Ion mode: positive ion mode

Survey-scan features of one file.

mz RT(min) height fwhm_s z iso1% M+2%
128.948 4.80 3.7e1 3 - - -
553.219 4.82 1.4e1 3 - - -
225.071 4.83 3.9e1 3 - - -
758.004 4.83 2.0e1 4 - - -
854.115 4.85 7.2e1 4 - - -
855.128 4.85 7.0e1 5 - - -
833.196 4.85 4.2e1 3 - - -
1602.414 4.85 3.5e1 3 - - -
130.961 4.85 3.2e1 3 - - -
395.186 4.85 1.7e1 4 - - -
195.065 4.86 3.8e1 3 - - -
428.071 4.86 3.0e1 4 - - -
1593.370 4.86 2.3e1 5 - - -
764.171 4.86 1.9e1 3 - - -
1511.414 4.87 3.2e1 4 - - -
649.070 4.88 3.5e1 3 - - -
812.668 4.88 2.7e1 6 - - -
806.769 4.88 2.2e1 5 - - -
624.269 4.89 5.8e1 12 - - -
1594.320 4.89 5.7e1 4 - - -
1564.328 4.89 4.6e1 4 - - -
798.654 4.89 2.3e1 4 - - -
1567.322 4.89 1.7e1 2 - - -
797.654 4.90 5.0e1 3 2 88 -
1596.326 4.90 4.3e1 4 - - -
1597.350 4.90 2.6e1 4 - - -
414.051 4.90 2.4e1 3 - - -
625.156 4.91 3.4e1 6 - - -
413.053 4.91 3.3e1 3 - - -
112.016 4.91 1.5e1 4 - - -
542.176 4.91 1.4e1 3 - - -
463.116 4.93 5.4e1 3 - - -
467.031 4.93 1.4e1 4 - - -
100.508 4.93 1.4e1 5 - - -
851.253 4.94 4.4e1 3 - - -
708.086 4.94 1.4e1 4 - - -
433.076 4.95 4.0e1 3 - - -
578.150 4.95 3.6e1 5 - - -
321.059 4.95 2.7e1 5 - - -
706.297 4.95 2.0e1 3 - - -
595.155 4.96 7.0e1 12 - - -
677.188 4.96 6.1e1 3 - - -
596.272 4.96 3.7e1 3 - - -
789.190 4.96 1.4e1 5 - - -
787.175 4.96 2.5e1 2 - - -
273.166 4.96 2.1e1 4 - - -
219.098 4.96 1.9e1 4 - - -
111.982 4.97 1.9e1 11 - - -
495.127 4.98 6.7e1 4 - - -
182.188 4.98 4.5e1 4 - - -
141.959 4.99 2.6e1 6 - - -
112.011 5.00 1.5e1 7 - - -
128.950 5.01 4.9e1 13 - - -
207.100 5.02 3.3e1 3 - - -
510.225 5.03 7.0e1 4 - - -
437.150 5.03 2.4e1 3 - - -
189.088 5.04 6.3e1 4 - - -
209.152 5.04 4.0e1 4 - - -
538.254 5.05 1.7e1 5 - - -
561.149 5.06 2.9e1 3 - - -
655.172 5.07 6.8e1 5 - - -
341.134 5.07 2.9e1 5 - - -
655.183 5.07 6.1e1 5 - - -
186.956 5.07 3.6e1 10 - - -
110.016 5.07 1.5e1 15 - - -
128.952 5.09 4.6e1 3 - - -
112.012 5.09 1.8e1 4 - - -
579.162 5.11 5.0e1 4 - - -
447.177 5.12 7.7e1 4 - - -
537.248 5.12 1.4e1 4 - - -
177.052 5.12 3.1e1 3 - - -
833.199 5.12 1.4e1 3 - - -
130.965 5.13 5.4e1 16 - - -
552.252 5.13 4.3e1 4 - - -
569.171 5.13 2.4e1 4 - - -
596.156 5.14 1.6e1 3 - - -
317.024 5.15 6.9e1 5 - - -
141.956 5.15 3.0e1 10 - - -
788.191 5.16 4.2e1 5 - - -
393.196 5.16 3.6e1 3 - - -
793.196 5.17 3.0e1 4 - - -
799.159 5.18 7.5e1 4 - - -
639.182 5.18 6.0e1 3 1 41 -
128.952 5.18 5.1e1 3 - - -
655.180 5.19 2.9e1 3 - - -
503.186 5.21 3.9e1 2 - - -
341.132 5.21 2.4e1 5 - - -
111.017 5.22 4.8e1 30 - - -
550.231 5.23 2.9e1 7 - - -
786.198 5.23 1.4e1 6 2 93 -
105.033 5.24 3.4e1 4 - - -
463.113 5.24 2.2e1 2 - - -
383.144 5.24 1.9e1 8 - - -
169.981 5.24 1.4e1 4 - - -
130.966 5.25 5.1e1 22 - - -
123.045 5.25 2.0e1 5 - - -
875.176 5.27 3.2e1 4 - - -
111.015 5.27 3.0e1 4 - - -
111.984 5.28 1.4e1 5 - - -
590.059 5.29 2.2e1 4 - - -
592.048 5.30 6.0e1 5 1 39 -
495.641 5.30 3.9e1 4 - - -
1530.281 5.30 2.9e1 4 - - -
588.071 5.31 7.0e1 4 - - -
1007.219 5.31 4.5e1 3 - - -
757.193 5.31 4.5e1 5 1 55 -
758.171 5.31 2.2e1 4 - - -
1242.374 5.31 2.1e1 3 - - -
1040.153 5.32 3.8e1 3 1 84 -
955.224 5.33 3.4e1 3 - - -
845.192 5.34 4.9e1 5 - - -
771.197 5.35 3.6e1 3 - - -
402.245 5.35 3.3e1 4 - - -
416.260 5.35 3.0e1 4 1 40 -
846.207 5.35 2.5e1 2 - - -
211.092 5.35 1.8e1 5 - - -
133.099 5.36 6.8e1 4 - - -
763.374 5.36 2.8e1 2 - - -
195.136 5.37 6.2e1 3 - - -
993.284 5.37 3.6e1 4 - - -
431.161 5.38 1.4e1 5 - - -
835.242 5.40 5.3e1 4 - - -
757.179 5.40 1.4e1 3 - - -
112.008 5.40 1.3e1 5 - - -
115.962 5.42 1.7e1 10 - - -
520.223 5.43 7.9e1 9 - - -
186.954 5.46 3.9e1 7 - - -
802.227 5.46 1.4e1 4 - - -
681.174 5.48 1.5e1 4 - - -
157.996 5.49 1.8e1 4 - - -
744.208 5.50 6.4e1 5 - - -
509.130 5.51 2.6e1 4 - - -
111.982 5.51 1.8e1 5 - - -
829.211 5.51 2.7e1 5 - - -
331.074 5.52 7.2e1 4 - - -
745.201 5.52 7.0e1 3 - - -
112.013 5.52 1.9e1 10 - - -
760.205 5.53 3.7e1 5 - - -
773.242 5.53 2.3e1 4 - - -
830.197 5.53 2.2e1 4 - - -
656.160 5.53 1.4e1 3 - - -
760.187 5.54 5.1e1 4 - - -
492.110 5.54 2.0e1 6 - - -
491.107 5.55 3.7e1 8 - - -
746.172 5.55 2.3e1 2 - - -
671.185 5.56 5.3e1 5 - - -
111.015 5.56 4.5e1 7 - - -
557.157 5.57 3.7e1 5 - - -
429.150 5.57 1.9e1 3 - - -
128.950 5.58 5.3e1 25 - - -
285.166 5.58 2.8e1 3 - - -
141.955 5.62 3.2e1 7 - - -
186.956 5.62 3.8e1 3 - - -
110.015 5.62 1.9e1 20 - - -
800.214 5.63 1.4e1 6 - - -
743.219 5.64 2.3e1 4 - - -
111.018 5.66 4.2e1 4 - - -
519.238 5.66 3.2e1 5 - - -
468.232 5.66 2.4e1 3 - - -
249.113 5.66 1.4e1 4 - - -
804.258 5.67 3.9e1 3 - - -
551.137 5.68 2.5e1 3 - - -
209.078 5.70 1.6e1 6 - - -
589.154 5.72 1.7e1 4 - - -
156.970 5.72 1.4e1 4 - - -
578.125 5.73 1.5e1 4 - - -
169.980 5.73 1.5e1 3 - - -
774.249 5.73 3.3e1 5 - - -
431.182 5.73 2.6e1 4 - - -
493.131 5.74 4.6e1 7 - - -
141.957 5.74 3.4e1 8 - - -
112.012 5.74 2.3e1 10 - - -
115.957 5.76 1.6e1 4 - - -
253.135 5.78 3.0e1 4 - - -
186.956 5.78 3.7e1 4 - - -
331.075 5.79 4.5e1 3 - - -
169.976 5.79 1.9e1 3 - - -
141.960 5.81 3.2e1 4 - - -
111.979 5.81 1.8e1 8 - - -
635.276 5.82 3.0e1 4 - - -
601.311 5.82 1.4e1 2 - - -
759.195 5.83 4.3e1 5 - - -
271.183 5.83 2.9e1 4 - - -
110.017 5.83 1.8e1 11 - - -
186.951 5.84 4.1e1 4 - - -
890.562 5.84 1.6e1 5 - - -
113.962 5.85 6.8e1 23 - - -
429.141 5.85 1.6e1 3 - - -
760.195 5.86 2.1e1 3 - - -
115.964 5.86 1.8e1 20 - - -
210.020 5.87 2.3e1 4 - - -
828.242 5.88 2.2e1 4 - - -
112.013 5.89 2.7e1 11 - - -
329.976 5.90 5.3e1 4 - - -
237.955 5.90 4.8e1 4 - - -
139.037 5.91 5.5e1 5 - - -
121.026 5.91 4.1e1 4 - - -
233.983 5.91 2.9e1 5 - - -
1048.035 5.91 1.6e1 3 - - -
237.951 5.92 5.5e1 4 - - -
515.238 5.92 2.7e1 3 - - -
358.135 5.93 4.7e1 4 - - -
341.134 5.94 3.6e1 6 - - -
1279.045 5.94 3.2e1 3 - - -
367.095 5.94 2.1e1 5 - - -
113.959 5.95 5.0e1 3 - - -
112.953 5.95 1.5e1 4 - - -
145.924 5.95 1.4e1 4 - - -
100.503 5.98 1.5e1 8 - - -
890.323 5.98 1.4e1 3 - - -
128.948 5.99 5.9e1 19 - - -
141.956 5.99 3.0e1 10 - - -
746.209 5.99 2.3e1 4 - - -
111.978 5.99 2.3e1 4 - - -
1139.113 5.99 1.4e1 4 - - -
745.187 6.00 6.1e1 5 - - -
114.970 6.00 1.4e1 2 - - -
128.951 6.02 6.3e1 5 - - -
112.010 6.05 2.4e1 5 - - -
631.159 6.06 3.6e1 5 - - -
157.999 6.06 1.6e1 3 - - -
111.981 6.09 2.0e1 12 - - -
331.076 6.11 3.1e1 7 - - -
671.177 6.12 4.6e1 6 - - -
829.288 6.12 4.6e1 4 - - -
711.188 6.12 3.2e1 5 - - -
629.121 6.15 5.3e1 5 - - -
787.249 6.15 1.4e1 4 - - -
830.286 6.16 1.9e1 5 - - -
159.962 6.19 1.4e1 6 - - -
158.000 6.20 2.0e1 3 - - -
141.955 6.21 3.2e1 4 - - -
115.961 6.21 2.0e1 3 - - -
823.310 6.22 2.4e1 4 - - -
1461.459 6.22 2.3e1 6 - - -
801.204 6.23 2.9e1 3 - - -
799.282 6.23 1.5e1 9 - - -
557.152 6.24 5.7e1 7 - - -
171.993 6.27 1.4e1 3 - - -
128.946 6.28 5.4e1 4 - - -
331.077 6.30 2.7e1 4 - - -
100.504 6.30 1.5e1 4 - - -
509.144 6.31 2.7e1 3 - - -
169.970 6.31 1.5e1 5 - - -
179.141 6.33 4.7e1 6 - - -
431.130 6.33 3.8e1 5 - - -
161.131 6.33 3.2e1 4 - - -
895.255 6.33 3.6e1 5 - - -
301.246 6.34 4.8e1 4 - - -
847.240 6.34 2.8e1 5 - - -
481.309 6.35 6.7e1 7 - - -
643.347 6.36 2.4e1 5 - - -
715.271 6.36 2.3e1 6 - - -
807.318 6.36 2.2e1 6 - - -
669.162 6.38 5.3e1 6 - - -
559.152 6.38 5.5e1 3 - - -
112.011 6.38 2.3e1 6 - - -
113.961 6.40 6.2e1 8 - - -
778.207 6.40 4.3e1 5 - - -
115.964 6.40 2.4e1 23 - - -
818.197 6.40 2.0e1 5 - - -
874.172 6.41 5.2e1 3 1 45 -
111.018 6.41 4.9e1 5 - - -
778.221 6.41 4.7e1 6 - - -
281.225 6.41 4.4e1 3 - - -
556.147 6.41 3.7e1 7 - - -
799.215 6.41 1.8e1 4 - - -
177.048 6.42 3.6e1 5 - - -
833.146 6.42 1.5e1 4 - - -
255.207 6.43 5.2e1 5 - - -
810.264 6.43 4.6e1 4 1 59 -
1579.433 6.43 3.9e1 3 1 70 -
817.175 6.43 3.3e1 5 - - -
605.269 6.43 2.9e1 4 - - -
547.278 6.44 8.1e1 7 - - -
114.967 6.46 1.8e1 7 - - -
113.963 6.48 5.5e1 6 - - -
186.953 6.48 5.4e1 43 - - -
269.124 6.48 2.1e1 4 - - -
111.981 6.49 2.5e1 12 - - -
405.102 6.49 1.8e1 6 - - -
847.224 6.51 1.8e1 3 - - -
157.996 6.51 1.4e1 4 - - -
130.964 6.53 7.0e1 100 - - -
145.929 6.55 2.0e1 11 - - -
112.957 6.55 1.8e1 19 - - -
1007.281 6.57 1.6e1 4 - - -
550.289 6.60 2.5e1 3 - - -
141.957 6.61 4.4e1 11 - - -
157.998 6.63 1.5e1 6 - - -
110.016 6.64 2.1e1 16 - - -
769.331 6.65 1.9e1 5 - - -
549.291 6.66 7.5e1 4 - - -
111.980 6.66 2.2e1 11 - - -
711.334 6.66 1.4e1 4 - - -
114.970 6.69 1.4e1 4 - - -
128.950 6.71 6.4e1 27 - - -
112.013 6.71 3.6e1 60 - - -
112.954 6.72 1.5e1 6 - - -
159.962 6.75 1.4e1 3 - - -
113.961 6.77 6.2e1 21 1 16 -
111.978 6.77 2.6e1 3 - - -
141.956 6.79 4.2e1 9 - - -
169.975 6.79 2.1e1 8 - - -
157.997 6.79 2.0e1 10 - - -
171.990 6.82 1.6e1 15 - - -
114.966 6.82 1.4e1 3 - - -
112.956 6.84 1.4e1 5 - - -
182.980 6.88 1.4e1 7 - - -
141.959 6.88 3.8e1 6 - - -
115.963 6.88 1.7e1 6 - - -
169.975 6.89 1.5e1 3 - - -
110.015 6.90 2.5e1 15 - - -
156.963 6.90 1.6e1 11 - - -
145.929 6.93 1.7e1 6 - - -
415.153 6.94 2.5e1 6 - - -
563.272 6.96 2.2e1 5 - - -
112.955 6.97 1.5e1 4 - - -
141.956 7.00 3.3e1 3 - - -
557.157 7.01 3.2e1 6 - - -
616.279 7.02 1.6e1 5 - - -
111.979 7.04 2.2e1 7 - - -
100.507 7.04 1.7e1 4 - - -
112.959 7.04 1.7e1 5 - - -
111.983 7.07 2.2e1 8 - - -
145.927 7.08 2.0e1 4 - - -
139.982 7.08 1.7e1 6 - - -
115.964 7.09 1.9e1 8 - - -
549.123 7.10 3.3e1 5 - - -
110.016 7.10 2.2e1 24 - - -
169.973 7.10 1.6e1 11 - - -
601.322 7.10 1.5e1 5 - - -
186.956 7.11 4.0e1 6 - - -
645.279 7.11 2.1e1 5 - - -
145.934 7.11 1.8e1 5 - - -
715.362 7.15 8.0e1 3 - - -
367.182 7.15 6.2e1 4 - - -
732.352 7.15 2.5e1 5 - - -
167.139 7.15 1.9e1 5 - - -
385.149 7.16 7.2e1 7 - - -
346.253 7.16 5.3e1 5 - - -
311.221 7.16 4.4e1 4 - - -
159.113 7.16 4.3e1 5 - - -
235.164 7.16 4.1e1 7 - - -
387.140 7.16 3.8e1 3 - - -
196.140 7.16 3.6e1 6 - - -
133.099 7.16 2.3e1 9 - - -
1094.495 7.16 2.1e1 3 - - -
764.279 7.16 1.5e1 4 - - -
386.146 7.16 1.5e1 6 - - -
177.122 7.17 5.6e1 4 - - -
681.418 7.17 5.1e1 5 - - -
257.185 7.17 4.6e1 3 - - -
695.385 7.17 2.7e1 4 - - -
732.334 7.17 2.4e1 5 - - -
585.409 7.17 2.0e1 3 - - -
505.347 7.18 4.1e1 4 - - -
594.274 7.18 2.2e1 4 - - -
239.173 7.18 2.0e1 5 - - -
360.269 7.19 6.0e1 6 1 28 -
680.436 7.20 5.2e1 5 - - -
135.114 7.20 2.8e1 6 - - -
107.084 7.20 1.5e1 5 - - -
557.162 7.20 3.3e1 5 - - -
475.330 7.20 2.0e1 4 - - -
497.136 7.21 4.8e1 5 - - -
558.177 7.21 1.4e1 4 - - -
661.274 7.23 5.4e1 4 - - -
112.010 7.23 2.5e1 4 - - -
297.219 7.25 2.5e1 5 - - -
112.956 7.26 2.0e1 7 - - -
158.000 7.26 1.8e1 5 - - -
193.119 7.26 1.4e1 5 - - -
186.954 7.26 4.8e1 8 - - -
211.133 7.26 2.3e1 5 - - -
549.119 7.28 2.0e1 3 - - -
115.963 7.28 1.8e1 8 - - -
139.983 7.28 1.7e1 6 - - -
141.957 7.29 4.9e1 5 - - -
112.014 7.31 2.9e1 5 - - -
100.507 7.33 2.2e1 13 - - -
111.979 7.33 2.2e1 4 - - -
141.956 7.36 4.6e1 7 - - -
154.987 7.38 1.5e1 8 - - -
401.173 7.41 6.3e1 4 - - -
432.098 7.41 2.5e1 4 - - -
112.956 7.41 2.1e1 5 - - -
111.518 7.41 1.4e1 3 - - -
130.964 7.42 7.4e1 36 - - -
231.043 7.42 2.3e1 4 - - -
158.000 7.42 1.6e1 12 - - -
169.976 7.42 1.5e1 5 - - -
128.949 7.44 6.9e1 49 - - -
159.963 7.44 1.8e1 4 - - -
113.962 7.46 8.1e1 24 - - -
141.960 7.46 4.1e1 7 - - -
171.988 7.46 1.6e1 5 - - -
147.115 7.51 7.0e1 5 - - -
110.014 7.51 2.1e1 4 - - -
169.971 7.51 2.0e1 6 - - -
